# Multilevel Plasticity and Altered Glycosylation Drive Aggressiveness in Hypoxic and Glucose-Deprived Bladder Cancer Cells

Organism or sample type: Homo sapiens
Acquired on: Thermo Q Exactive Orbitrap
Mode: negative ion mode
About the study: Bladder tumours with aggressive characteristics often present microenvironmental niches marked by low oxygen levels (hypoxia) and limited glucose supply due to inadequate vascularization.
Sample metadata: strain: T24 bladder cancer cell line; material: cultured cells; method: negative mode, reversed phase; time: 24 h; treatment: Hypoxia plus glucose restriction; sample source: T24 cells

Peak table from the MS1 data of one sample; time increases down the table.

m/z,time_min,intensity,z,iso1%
123.946,0.02,5.1e5,-,-
336.860,0.02,3.5e5,-,-
186.898,0.02,3.1e5,-,-
231.932,0.02,3.0e5,-,-
157.863,0.02,2.7e5,-,-
200.965,0.02,2.3e5,-,-
159.878,0.02,2.0e5,-,-
164.836,0.02,1.9e5,-,-
159.860,0.02,1.7e5,-,-
171.020,0.02,9.5e4,-,-
135.044,0.02,1.3e5,-,-
146.024,0.02,5.7e4,-,-
118.029,0.02,5.1e4,-,-
176.961,0.03,1.2e5,-,-
157.123,0.04,1.1e5,-,-
162.982,0.04,7.9e4,-,-
278.903,0.08,3.7e5,-,-
306.860,0.08,3.5e5,-,-
178.912,0.08,9.2e4,-,-
276.859,0.08,6.7e4,-,-
166.891,0.08,6.6e4,-,-
295.906,0.11,3.6e5,-,-
218.964,0.11,8.0e4,-,-
212.916,0.11,7.4e4,-,-
272.884,0.11,6.8e4,-,-
295.833,0.11,5.9e4,-,-
324.859,0.13,4.3e5,-,-
124.890,0.13,2.5e5,-,-
180.912,0.13,2.3e5,-,-
119.914,0.13,1.7e5,-,-
277.916,0.13,5.9e4,-,-
160.842,0.15,5.9e5,-,-
252.947,0.15,4.4e5,-,-
319.890,0.15,3.7e5,-,-
252.830,0.15,6.4e4,-,-
152.035,0.15,6.2e4,-,-
443.772,0.15,5.3e4,-,-
210.941,0.15,4.6e4,-,-
267.911,0.17,5.9e5,-,-
146.961,0.17,5.2e5,-,-
166.924,0.17,2.9e5,-,-
230.957,0.17,2.9e5,-,-
150.972,0.17,6.0e4,-,-
242.917,0.17,5.8e4,-,-
104.927,0.19,5.3e5,-,-
466.818,0.19,2.8e5,-,-
309.869,0.19,6.3e4,-,-
567.772,0.19,6.2e4,-,-
296.865,0.19,5.4e4,-,-
181.900,0.19,5.3e4,-,-
123.901,0.22,5.8e5,-,-
310.859,0.22,3.2e5,-,-
352.854,0.22,3.2e5,-,-
279.862,0.22,2.5e5,-,-
178.989,0.22,1.3e5,-,-
304.908,0.22,7.2e4,-,-
307.868,0.24,3.6e5,-,-
171.139,0.24,2.8e5,-,-
116.928,0.24,9.2e4,-,-
179.922,0.24,7.7e4,-,-
174.963,0.24,7.4e4,-,-
435.821,0.24,6.3e4,-,-
414.756,0.24,5.6e4,-,-
252.904,0.24,5.3e4,-,-
226.918,0.26,4.3e5,-,-
335.863,0.26,2.9e5,-,-
87.924,0.26,2.8e5,-,-
424.785,0.26,1.6e5,-,-
232.925,0.26,1.2e5,-,-
144.909,0.26,5.6e4,-,-
392.835,0.26,5.6e4,-,-
272.960,0.26,5.4e4,-,-
78.958,0.26,4.9e4,-,-
188.933,0.28,4.1e5,-,-
182.896,0.28,3.5e5,-,-
175.959,0.28,3.3e5,-,-
143.107,0.28,3.3e5,-,-
208.936,0.28,3.1e5,-,-
141.912,0.28,2.9e5,-,-
318.799,0.28,7.4e4,-,-
413.842,0.28,6.3e4,-,-
168.931,0.28,6.2e4,-,-
467.836,0.28,5.8e4,-,-
129.019,0.28,5.5e4,-,-
283.852,0.28,5.4e4,-,-
185.878,0.28,5.3e4,-,-
159.102,0.28,4.5e4,-,-
225.909,0.30,8.5e4,-,-
379.822,0.30,6.6e4,-,-
336.894,0.30,6.0e4,-,-
207.941,0.30,5.9e4,-,-
296.840,0.30,4.9e4,-,-
170.871,0.33,5.7e5,-,-
172.868,0.33,3.6e5,-,-
178.949,0.33,2.2e5,-,-
151.904,0.33,6.8e4,-,-
189.870,0.35,5.1e5,-,-
301.863,0.35,7.6e4,-,-
242.877,0.35,6.5e4,-,-
464.823,0.35,6.2e4,-,-
